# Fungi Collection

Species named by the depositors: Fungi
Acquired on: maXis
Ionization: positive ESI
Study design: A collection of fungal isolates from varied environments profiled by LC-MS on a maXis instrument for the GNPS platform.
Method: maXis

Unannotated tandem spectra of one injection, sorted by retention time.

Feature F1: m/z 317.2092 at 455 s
162.9726(100%)
163.9818(17%)
180.9847(38%)
181.9893(4%)
198.9776(6%)
198.9974(5%)
240.9879(53%)
258.9948(6%)

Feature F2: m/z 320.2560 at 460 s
147.9396(6%)
162.9722(100%)
163.9787(10%)
164.9586(4%)
180.9824(58%)
182.9812(7%)
198.9857(9%)
240.9793(46%)
241.9749(13%)
242.9765(9%)
258.9995(4%)

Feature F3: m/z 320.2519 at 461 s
162.9728(100%)
164.9719(6%)
180.9855(44%)
198.9859(5%)
240.9863(43%)
241.9986(5%)
242.9623(6%)
242.9807(5%)

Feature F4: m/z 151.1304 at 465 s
120.0792(8%)
121.0819(4%)
134.0944(41%)
135.1029(100%)
136.1055(7%)
138.0180(7%)
139.0219(7%)
151.1282(18%)

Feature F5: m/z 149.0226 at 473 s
105.9500(5%)
107.0763(5%)
120.0819(7%)
121.0318(6%)
123.9602(6%)
125.9895(5%)
129.0109(4%)
134.0971(29%)
135.1037(100%)
136.1069(7%)
149.0244(10%)

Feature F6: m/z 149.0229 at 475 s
120.0758(9%)
123.9645(9%)
133.9556(4%)
134.0944(22%)
135.1038(100%)
136.1074(15%)
149.0236(27%)

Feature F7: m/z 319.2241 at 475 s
147.9477(7%)
162.9728(100%)
164.9655(5%)
180.9835(25%)
198.9969(5%)
240.9876(41%)
242.9887(7%)
319.2253(16%)

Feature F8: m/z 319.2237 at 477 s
162.9721(100%)
163.9656(4%)
180.9832(37%)
182.9839(7%)
198.9967(7%)
240.9888(62%)
241.9911(8%)
242.9909(7%)
258.9621(4%)
258.9982(7%)
319.2270(21%)

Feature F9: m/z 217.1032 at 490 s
97.9946(50%)
99.9878(13%)
107.0003(84%)
107.9949(20%)
116.0034(100%)
117.0035(25%)
118.0027(20%)
122.9880(11%)
125.0063(21%)
137.0008(30%)
138.0011(20%)
146.0048(12%)
176.0054(15%)
217.1012(40%)

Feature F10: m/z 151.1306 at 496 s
120.0802(8%)
122.0828(5%)
134.0985(32%)
135.1048(100%)
136.1101(17%)
151.1315(22%)

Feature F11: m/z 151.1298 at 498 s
120.0788(9%)
134.0943(39%)
135.1043(100%)
136.1093(22%)
137.1149(4%)
151.1299(23%)

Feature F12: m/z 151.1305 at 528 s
120.0807(9%)
134.0965(32%)
135.1039(100%)
136.1061(10%)
151.1305(14%)

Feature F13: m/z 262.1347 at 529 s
123.0347(47%)
136.0397(46%)
140.0383(100%)
168.0679(52%)
182.1524(44%)
262.1315(91%)

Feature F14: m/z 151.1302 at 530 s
120.0767(10%)
134.0959(38%)
135.1031(100%)
136.1075(11%)
151.1285(21%)

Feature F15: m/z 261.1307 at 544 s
140.0341(8%)
181.1503(13%)
182.1532(6%)
182.9436(5%)
261.1272(100%)

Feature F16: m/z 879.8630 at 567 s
215.1433(4%)
217.1336(100%)
218.1441(8%)
296.2929(6%)
877.8069(5%)
877.8476(8%)
879.8650(16%)

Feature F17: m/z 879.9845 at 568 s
217.1629(100%)
218.1716(31%)
219.1799(11%)
261.2923(7%)
353.3983(8%)
541.5887(6%)
599.6135(9%)
615.6666(5%)
876.8427(5%)
876.9474(7%)
877.8521(7%)
877.8999(6%)
877.9893(7%)
879.9948(11%)

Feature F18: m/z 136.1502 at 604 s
91.0798(4%)
106.0906(10%)
107.1047(2%)
115.0786(3%)
117.0993(5%)
120.1144(12%)
121.1215(44%)
122.1245(5%)
134.1337(17%)
136.1499(100%)

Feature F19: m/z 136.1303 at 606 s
93.0761(6%)
94.0800(3%)
106.0847(8%)
107.0912(3%)
108.0924(3%)
117.0768(4%)
119.0895(3%)
120.0978(8%)
121.1060(64%)
122.1082(5%)
132.1076(3%)
134.1130(12%)
136.1311(100%)

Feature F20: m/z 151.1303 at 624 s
105.0501(5%)
110.0079(5%)
111.0063(4%)
116.9260(5%)
120.0761(9%)
128.0204(4%)
134.0962(21%)
135.1051(100%)
136.0990(9%)
138.0164(7%)
139.0176(5%)
149.1214(9%)
151.1276(22%)

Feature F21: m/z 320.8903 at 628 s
134.9797(5%)
162.9237(4%)
162.9734(100%)
163.9782(7%)
164.9710(10%)
166.9724(6%)
180.9854(31%)
182.9745(5%)
199.0047(8%)
214.9226(4%)
240.9918(72%)
242.9865(15%)
258.9941(4%)
271.9266(5%)

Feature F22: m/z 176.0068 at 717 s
97.9941(48%)
98.9917(7%)
99.9877(10%)
106.9988(100%)
107.9938(9%)
108.9890(6%)
116.0042(94%)
117.0005(10%)
125.0116(8%)
136.9991(81%)
137.9999(14%)
146.0068(86%)
147.0035(11%)
158.9624(7%)

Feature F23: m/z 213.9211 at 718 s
97.9935(20%)
106.9981(26%)
107.9926(9%)
116.0056(46%)
117.0049(12%)
125.0061(16%)
136.8353(6%)
136.9997(61%)
137.9973(21%)
146.0063(100%)
147.0047(15%)
176.0074(24%)
177.0035(7%)
194.9815(7%)

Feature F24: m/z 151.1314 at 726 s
91.0595(6%)
100.0172(4%)
120.0799(8%)
134.0986(29%)
135.1054(100%)
136.1084(16%)
138.0211(7%)
151.1346(18%)

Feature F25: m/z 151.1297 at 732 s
76.9584(9%)
107.0769(13%)
108.0041(13%)
117.9908(9%)
120.0798(16%)
134.0972(44%)
135.1014(100%)
136.1096(12%)
138.0143(7%)
151.1302(41%)
